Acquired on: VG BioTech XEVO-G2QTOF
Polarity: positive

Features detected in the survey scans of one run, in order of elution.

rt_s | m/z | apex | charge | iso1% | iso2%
252 | 633.122 | 5.7e2 | - | - | -
252 | 565.220 | 4.0e2 | - | - | -
252 | 483.223 | 1.6e2 | - | - | -
253 | 425.302 | 2.1e2 | - | - | -
254 | 259.079 | 4.1e2 | - | - | -
254 | 463.326 | 4.0e2 | - | - | -
254 | 85.028 | 3.7e2 | - | - | -
254 | 159.117 | 1.9e2 | - | - | -
254 | 419.182 | 1.8e2 | - | - | -
255 | 462.137 | 5.6e2 | - | - | -
255 | 265.161 | 5.4e2 | - | - | -
255 | 603.354 | 5.2e2 | - | - | -
255 | 163.038 | 4.4e2 | - | - | -
255 | 97.028 | 3.9e2 | - | - | -
255 | 521.370 | 3.8e2 | - | - | -
255 | 623.273 | 3.4e2 | - | - | -
255 | 578.181 | 2.6e2 | - | - | -
255 | 344.155 | 2.6e2 | - | - | -
255 | 220.180 | 1.6e2 | - | - | -
256 | 441.298 | 7.3e2 | - | - | -
256 | 622.276 | 3.4e2 | - | - | -
256 | 423.293 | 3.1e2 | - | - | -
256 | 783.416 | 2.5e2 | - | - | -
256 | 457.270 | 2.2e2 | - | - | -
256 | 405.283 | 1.9e2 | - | - | -
256 | 220.176 | 1.5e2 | - | - | -
256 | 109.027 | 1.4e2 | - | - | -
257 | 167.069 | 6.5e2 | - | - | -
257 | 312.123 | 4.7e2 | - | - | -
257 | 610.288 | 4.6e2 | - | - | -
257 | 236.140 | 3.6e2 | - | - | -
257 | 585.342 | 2.5e2 | - | - | -
257 | 464.333 | 2.1e2 | - | - | -
257 | 109.102 | 1.8e2 | - | - | -
257 | 607.279 | 3.6e2 | - | - | -
257 | 147.046 | 2.4e2 | - | - | -
260 | 457.288 | 7.1e2 | - | - | -
260 | 421.270 | 5.1e2 | - | - | -
260 | 467.240 | 4.5e2 | - | - | -
260 | 485.250 | 3.9e2 | - | - | -
260 | 601.334 | 6.8e2 | - | - | -
260 | 235.169 | 6.0e2 | - | - | -
260 | 253.181 | 5.4e2 | - | - | -
260 | 621.353 | 4.3e2 | - | - | -
260 | 406.202 | 2.9e2 | - | - | -
260 | 611.151 | 1.8e2 | - | - | -
260 | 107.084 | 1.8e2 | - | - | -
260 | 411.331 | 1.6e2 | - | - | -
261 | 624.290 | 6.6e2 | - | - | -
261 | 405.195 | 3.7e2 | - | - | -
261 | 135.117 | 2.5e2 | - | - | -
261 | 503.264 | 2.3e2 | - | - | -
261 | 199.988 | 1.9e2 | - | - | -
261 | 253.190 | 1.9e2 | - | - | -
261 | 233.191 | 1.6e2 | - | - | -
261 | 624.280 | 4.7e2 | - | - | -
261 | 677.388 | 4.5e2 | - | - | -
261 | 231.049 | 3.8e2 | - | - | -
261 | 339.110 | 3.7e2 | - | - | -
261 | 283.171 | 2.9e2 | - | - | -
261 | 433.240 | 2.6e2 | - | - | -
261 | 573.385 | 1.5e2 | - | - | -
261 | 301.178 | 1.4e2 | - | - | -
261 | 753.343 | 1.3e2 | - | - | -
262 | 151.074 | 5.8e2 | - | - | -
262 | 187.096 | 5.3e2 | - | - | -
262 | 451.239 | 3.6e2 | - | - | -
262 | 233.157 | 2.3e2 | - | - | -
262 | 149.130 | 1.3e2 | - | - | -
263 | 195.064 | 6.4e2 | - | - | -
263 | 626.281 | 5.4e2 | - | - | -
263 | 344.149 | 5.2e2 | - | - | -
263 | 527.215 | 4.7e2 | - | - | -
263 | 470.255 | 4.7e2 | - | - | -
263 | 133.101 | 4.1e2 | - | - | -
263 | 141.090 | 4.0e2 | - | - | -
263 | 610.315 | 3.9e2 | - | - | -
263 | 455.267 | 3.7e2 | - | - | -
263 | 587.241 | 3.3e2 | 1 | 45 | -
263 | 601.235 | 2.9e2 | - | - | -
263 | 165.052 | 2.1e2 | - | - | -
264 | 544.212 | 5.8e2 | - | - | -
264 | 449.218 | 2.2e2 | - | - | -
264 | 437.266 | 2.1e2 | - | - | -
264 | 628.296 | 1.8e2 | - | - | -
264 | 123.081 | 1.7e2 | - | - | -
264 | 737.306 | 1.6e2 | - | - | -
264 | 95.086 | 1.5e2 | - | - | -
264 | 738.348 | 1.3e2 | - | - | -
265 | 737.326 | 3.3e2 | - | - | -
265 | 411.317 | 1.5e2 | - | - | -
265 | 467.226 | 5.1e2 | 1 | 32 | -
265 | 253.176 | 3.5e2 | - | - | -
265 | 128.951 | 3.0e2 | - | - | -
265 | 611.147 | 2.1e2 | - | - | -
265 | 565.193 | 1.9e2 | - | - | -
265 | 503.257 | 1.8e2 | - | - | -
265 | 269.138 | 1.8e2 | - | - | -
265 | 149.929 | 1.5e2 | - | - | -
266 | 440.253 | 4.1e2 | - | - | -
266 | 933.279 | 3.4e2 | - | - | -
266 | 234.151 | 2.2e2 | - | - | -
266 | 409.157 | 1.8e2 | - | - | -
266 | 147.115 | 1.6e2 | - | - | -
266 | 492.202 | 1.5e2 | - | - | -
268 | 604.248 | 8.3e2 | 1 | 39 | -
268 | 1018.385 | 7.5e2 | - | - | -
268 | 1357.504 | 4.3e2 | - | - | -
268 | 110.019 | 3.8e2 | - | - | -
268 | 158.004 | 3.5e2 | - | - | -
268 | 888.435 | 2.9e2 | - | - | -
268 | 339.104 | 2.8e2 | - | - | -
268 | 455.282 | 2.7e2 | - | - | -
268 | 171.993 | 2.4e2 | - | - | -
268 | 167.107 | 2.3e2 | - | - | -
268 | 271.208 | 2.0e2 | - | - | -
268 | 421.272 | 1.9e2 | - | - | -
268 | 161.130 | 1.4e2 | - | - | -
268 | 736.323 | 1.3e2 | - | - | -
268 | 622.260 | 5.1e2 | - | - | -
268 | 111.017 | 4.1e2 | - | - | -
268 | 1018.148 | 3.9e2 | - | - | -
268 | 451.252 | 3.0e2 | - | - | -
268 | 473.281 | 2.8e2 | - | - | -
268 | 237.187 | 2.2e2 | - | - | -
268 | 1357.876 | 2.0e2 | - | - | -
268 | 625.276 | 1.8e2 | - | - | -
268 | 145.098 | 1.6e2 | - | - | -
268 | 121.101 | 1.5e2 | - | - | -
268 | 141.958 | 1.3e2 | - | - | -
268 | 594.284 | 3.3e2 | - | - | -
268 | 439.283 | 3.3e2 | - | - | -
268 | 483.217 | 2.8e2 | - | - | -
268 | 169.974 | 2.7e2 | - | - | -
268 | 421.264 | 2.4e2 | - | - | -
268 | 119.085 | 1.9e2 | - | - | -
268 | 1358.848 | 1.8e2 | - | - | -
268 | 621.365 | 1.7e2 | - | - | -
268 | 682.263 | 1.7e2 | - | - | -
269 | 459.293 | 7.2e2 | - | - | -
269 | 193.155 | 6.8e2 | - | - | -
269 | 111.020 | 5.1e2 | - | - | -
269 | 163.037 | 4.6e2 | - | - | -
269 | 191.143 | 4.5e2 | - | - | -
269 | 1032.165 | 3.8e2 | - | - | -
269 | 154.989 | 2.5e2 | - | - | -
269 | 485.234 | 2.4e2 | - | - | -
269 | 844.298 | 2.0e2 | - | - | -
269 | 501.256 | 1.9e2 | - | - | -
269 | 344.142 | 1.7e2 | - | - | -
269 | 758.277 | 1.6e2 | - | - | -
269 | 624.264 | 1.3e2 | - | - | -
269 | 365.142 | 8.7e2 | - | - | -
269 | 585.226 | 3.3e2 | - | - | -
269 | 169.980 | 2.5e2 | - | - | -
269 | 182.985 | 2.3e2 | - | - | -
269 | 194.079 | 1.8e2 | - | - | -
269 | 1375.870 | 1.3e2 | - | - | -
270 | 149.045 | 3.9e2 | - | - | -
270 | 469.245 | 3.6e2 | - | - | -
270 | 158.000 | 3.2e2 | - | - | -
270 | 599.228 | 2.1e2 | - | - | -
270 | 423.278 | 1.9e2 | - | - | -
270 | 457.296 | 1.9e2 | - | - | -
270 | 130.008 | 1.9e2 | - | - | -
270 | 1032.422 | 1.9e2 | - | - | -
270 | 584.209 | 1.7e2 | - | - | -
270 | 265.157 | 1.6e2 | - | - | -
270 | 193.161 | 6.5e2 | - | - | -
270 | 133.098 | 2.7e2 | - | - | -
270 | 485.255 | 2.5e2 | - | - | -
270 | 137.096 | 2.2e2 | - | - | -
270 | 713.255 | 2.2e2 | - | - | -
270 | 153.126 | 2.1e2 | - | - | -
270 | 533.226 | 2.0e2 | - | - | -
270 | 176.151 | 1.9e2 | - | - | -
270 | 470.265 | 1.7e2 | - | - | -
270 | 600.224 | 1.4e2 | - | - | -
270 | 381.140 | 7.2e2 | - | - | -
270 | 1032.908 | 3.2e2 | - | - | -
270 | 485.249 | 3.0e2 | - | - | -
270 | 469.267 | 2.6e2 | - | - | -
270 | 648.207 | 1.6e2 | - | - | -
270 | 521.259 | 1.5e2 | - | - | -
271 | 610.300 | 5.4e2 | - | - | -
271 | 1032.663 | 3.9e2 | 2 | 68 | -
271 | 626.305 | 3.1e2 | - | - | -
271 | 449.107 | 2.9e2 | - | - | -
271 | 233.115 | 2.6e2 | - | - | -
271 | 1376.222 | 2.3e2 | 3 | 135 | -
271 | 1371.186 | 2.2e2 | - | - | -
271 | 481.217 | 2.0e2 | - | - | -
271 | 435.249 | 1.5e2 | - | - | -
272 | 737.329 | 5.2e2 | 1 | 41 | -
272 | 1370.549 | 5.2e2 | 1 | 60 | -
272 | 558.292 | 4.8e2 | - | - | -
272 | 465.207 | 4.3e2 | - | - | -
272 | 130.965 | 3.5e2 | - | - | -
272 | 1371.222 | 3.1e2 | - | - | -
272 | 572.260 | 1.7e2 | - | - | -
272 | 551.233 | 7.6e2 | - | - | -
272 | 211.169 | 7.1e2 | - | - | -
272 | 569.235 | 4.4e2 | - | - | -
272 | 1370.857 | 3.7e2 | - | - | -
272 | 135.114 | 2.8e2 | - | - | -
272 | 1370.901 | 2.6e2 | - | - | -
273 | 738.355 | 6.7e2 | - | - | -
273 | 203.182 | 6.0e2 | - | - | -
273 | 713.287 | 4.9e2 | - | - | -
273 | 740.339 | 3.3e2 | - | - | -
273 | 1352.526 | 3.3e2 | - | - | -
273 | 531.201 | 3.2e2 | - | - | -
273 | 147.116 | 2.7e2 | - | - | -
273 | 355.106 | 1.4e2 | - | - | -
274 | 167.072 | 7.0e2 | - | - | -
274 | 755.338 | 4.7e2 | - | - | -
274 | 627.285 | 4.6e2 | - | - | -
274 | 581.218 | 3.7e2 | - | - | -
274 | 811.354 | 2.1e2 | - | - | -
274 | 121.064 | 1.9e2 | - | - | -
274 | 202.166 | 1.5e2 | - | - | -
274 | 112.021 | 1.3e2 | - | - | -
276 | 565.211 | 7.0e2 | - | - | -
276 | 449.225 | 2.3e2 | - | - | -
276 | 1192.530 | 2.1e2 | - | - | -
276 | 125.060 | 1.9e2 | - | - | -
276 | 145.102 | 1.7e2 | - | - | -
276 | 434.251 | 1.4e2 | - | - | -
277 | 451.251 | 6.5e2 | 1 | 30 | -
277 | 443.309 | 6.5e2 | - | - | -
277 | 753.318 | 5.3e2 | - | - | -
277 | 467.234 | 4.3e2 | - | - | -
277 | 423.246 | 3.3e2 | - | - | -
277 | 163.040 | 2.9e2 | - | - | -
277 | 217.155 | 2.2e2 | - | - | -
277 | 810.360 | 2.2e2 | - | - | -
277 | 283.176 | 2.1e2 | - | - | -
277 | 439.192 | 1.4e2 | - | - | -
277 | 449.236 | 1.3e2 | - | - | -
279 | 423.255 | 8.1e2 | - | - | -
279 | 810.345 | 8.0e2 | 1 | 40 | -
279 | 605.373 | 7.6e2 | 1 | 43 | -
279 | 109.028 | 2.4e2 | - | - | -
279 | 573.257 | 2.4e2 | - | - | -
280 | 397.132 | 6.9e2 | - | - | -
280 | 330.251 | 3.7e2 | - | - | -
280 | 501.234 | 3.0e2 | - | - | -
280 | 769.313 | 2.3e2 | - | - | -
280 | 483.219 | 1.4e2 | - | - | -
281 | 441.307 | 4.9e2 | - | - | -
282 | 267.173 | 5.2e2 | - | - | -
282 | 408.258 | 4.6e2 | - | - | -
282 | 720.317 | 4.3e2 | - | - | -
282 | 171.103 | 4.0e2 | - | - | -
282 | 367.148 | 1.8e2 | - | - | -
282 | 451.227 | 1.7e2 | - | - | -
284 | 589.267 | 3.8e2 | - | - | -
284 | 237.182 | 2.0e2 | - | - | -
284 | 586.243 | 1.6e2 | - | - | -
285 | 135.080 | 9.0e2 | - | - | -
285 | 133.100 | 7.7e2 | - | - | -
285 | 607.366 | 5.4e2 | - | - | -
285 | 735.323 | 4.2e2 | - | - | -
285 | 738.345 | 4.0e2 | - | - | -
285 | 425.267 | 3.5e2 | - | - | -
285 | 145.049 | 3.2e2 | - | - | -
285 | 339.111 | 2.9e2 | - | - | -
285 | 517.320 | 2.5e2 | - | - | -
285 | 468.232 | 1.8e2 | - | - | -
285 | 143.108 | 1.5e2 | - | - | -
287 | 151.075 | 7.1e2 | - | - | -
287 | 187.058 | 6.9e2 | - | - | -
287 | 329.239 | 4.1e2 | - | - | -
287 | 141.091 | 4.1e2 | - | - | -
287 | 265.159 | 4.0e2 | - | - | -
287 | 607.263 | 3.7e2 | - | - | -
287 | 389.281 | 3.6e2 | - | - | -
287 | 451.238 | 3.4e2 | - | - | -
287 | 147.117 | 3.3e2 | - | - | -
287 | 125.099 | 3.3e2 | - | - | -
287 | 339.103 | 2.8e2 | - | - | -
287 | 488.264 | 1.9e2 | - | - | -
287 | 483.230 | 1.8e2 | - | - | -
287 | 233.151 | 1.6e2 | - | - | -
288 | 187.096 | 8.3e2 | - | - | -
288 | 405.276 | 5.6e2 | - | - | -
288 | 123.117 | 4.1e2 | - | - | -
288 | 123.080 | 3.9e2 | - | - | -
288 | 411.321 | 3.7e2 | - | - | -
288 | 458.304 | 2.5e2 | - | - | -
288 | 285.179 | 2.5e2 | - | - | -
288 | 406.285 | 2.2e2 | - | - | -
288 | 85.027 | 2.2e2 | - | - | -
288 | 291.194 | 2.1e2 | - | - | -
288 | 149.131 | 2.0e2 | - | - | -
288 | 253.178 | 1.9e2 | - | - | -
289 | 575.394 | 7.8e2 | - | - | -
289 | 721.333 | 7.5e2 | - | - | -
289 | 590.286 | 7.1e2 | - | - | -
289 | 329.254 | 6.1e2 | - | - | -
289 | 591.275 | 4.0e2 | - | - | -
289 | 325.116 | 3.4e2 | - | - | -
289 | 572.278 | 3.3e2 | - | - | -
289 | 269.190 | 2.4e2 | - | - | -
289 | 281.156 | 2.1e2 | - | - | -
289 | 151.112 | 1.9e2 | - | - | -
290 | 253.191 | 5.0e2 | - | - | -
290 | 122.026 | 4.4e2 | - | - | -
292 | 119.087 | 5.1e2 | - | - | -
292 | 537.243 | 3.3e2 | - | - | -
292 | 109.102 | 2.6e2 | - | - | -
292 | 137.096 | 2.3e2 | - | - | -
292 | 433.224 | 2.1e2 | - | - | -
292 | 241.205 | 1.6e2 | - | - | -
292 | 585.348 | 1.6e2 | - | - | -
293 | 119.084 | 5.6e2 | - | - | -
293 | 441.212 | 3.0e2 | - | - | -
293 | 587.253 | 2.2e2 | - | - | -
293 | 588.289 | 1.7e2 | - | - | -
293 | 505.275 | 1.7e2 | - | - | -
293 | 623.379 | 1.4e2 | - | - | -
294 | 443.316 | 6.5e2 | 1 | 31 | -
294 | 792.343 | 6.1e2 | - | - | -
294 | 787.301 | 5.9e2 | - | - | -
294 | 501.246 | 1.9e2 | - | - | -
295 | 425.162 | 4.9e2 | - | - | -
295 | 233.154 | 2.5e2 | - | - | -
295 | 441.255 | 2.1e2 | - | - | -
295 | 529.184 | 2.0e2 | - | - | -
296 | 547.210 | 5.0e2 | - | - | -
296 | 187.062 | 4.8e2 | - | - | -
296 | 309.221 | 4.4e2 | - | - | -
296 | 299.235 | 2.5e2 | - | - | -
297 | 721.344 | 8.0e2 | - | - | -
297 | 453.267 | 7.2e2 | - | - | -
297 | 1193.545 | 5.8e2 | - | - | -
297 | 239.181 | 5.5e2 | - | - | -
297 | 163.037 | 3.8e2 | - | - | -
297 | 451.247 | 3.8e2 | - | - | -
297 | 449.214 | 3.5e2 | - | - | -
297 | 237.186 | 3.5e2 | - | - | -
297 | 433.234 | 3.3e2 | - | - | -
297 | 167.068 | 2.3e2 | - | - | -
299 | 125.096 | 6.6e2 | - | - | -
299 | 437.266 | 4.7e2 | - | - | -
299 | 553.236 | 4.5e2 | - | - | -
299 | 537.229 | 2.4e2 | - | - | -
299 | 135.078 | 2.3e2 | - | - | -
299 | 697.276 | 1.4e2 | - | - | -
301 | 201.160 | 7.6e2 | - | - | -
301 | 405.270 | 7.6e2 | - | - | -
301 | 735.314 | 7.5e2 | - | - | -
301 | 251.179 | 4.2e2 | - | - | -
301 | 465.223 | 3.3e2 | - | - | -
301 | 271.197 | 2.0e2 | - | - | -
301 | 342.212 | 1.8e2 | - | - | -
302 | 783.395 | 8.1e2 | - | - | -
302 | 665.413 | 6.1e2 | - | - | -
302 | 127.039 | 6.0e2 | - | - | -
302 | 585.223 | 2.4e2 | - | - | -
302 | 377.316 | 1.6e2 | - | - | -
303 | 535.230 | 8.4e2 | - | - | -
303 | 405.282 | 8.0e2 | - | - | -
303 | 381.136 | 7.7e2 | - | - | -
303 | 379.339 | 6.6e2 | - | - | -
303 | 395.333 | 6.3e2 | - | - | -
303 | 590.270 | 5.5e2 | - | - | -
303 | 313.256 | 5.4e2 | - | - | -
303 | 359.188 | 5.1e2 | - | - | -
303 | 231.050 | 4.9e2 | - | - | -
303 | 661.397 | 4.1e2 | - | - | -
303 | 344.149 | 4.1e2 | - | - | -
303 | 171.102 | 3.4e2 | - | - | -
303 | 145.048 | 3.0e2 | - | - | -
303 | 145.102 | 2.6e2 | - | - | -
303 | 585.249 | 1.8e2 | - | - | -
303 | 795.361 | 1.5e2 | - | - | -
305 | 574.288 | 6.2e2 | - | - | -
305 | 453.256 | 4.5e2 | - | - | -
305 | 601.227 | 3.1e2 | - | - | -
305 | 171.991 | 1.5e2 | - | - | -
305 | 171.150 | 1.4e2 | - | - | -
305 | 95.085 | 1.3e2 | - | - | -
307 | 549.210 | 6.8e2 | - | - | -
307 | 111.020 | 6.6e2 | - | - | -
307 | 195.136 | 3.9e2 | - | - | -
307 | 159.116 | 2.8e2 | - | - | -
307 | 135.081 | 2.5e2 | - | - | -
307 | 249.151 | 2.4e2 | - | - | -
307 | 112.018 | 2.3e2 | - | - | -
307 | 249.059 | 2.1e2 | - | - | -
307 | 738.336 | 6.1e2 | - | - | -
307 | 740.362 | 2.6e2 | - | - | -
307 | 603.358 | 2.1e2 | - | - | -
307 | 237.179 | 2.0e2 | - | - | -
307 | 740.337 | 1.8e2 | - | - | -
307 | 1053.083 | 1.8e2 | - | - | -
307 | 607.148 | 1.5e2 | - | - | -
307 | 483.242 | 1.4e2 | - | - | -
308 | 442.298 | 7.2e2 | - | - | -
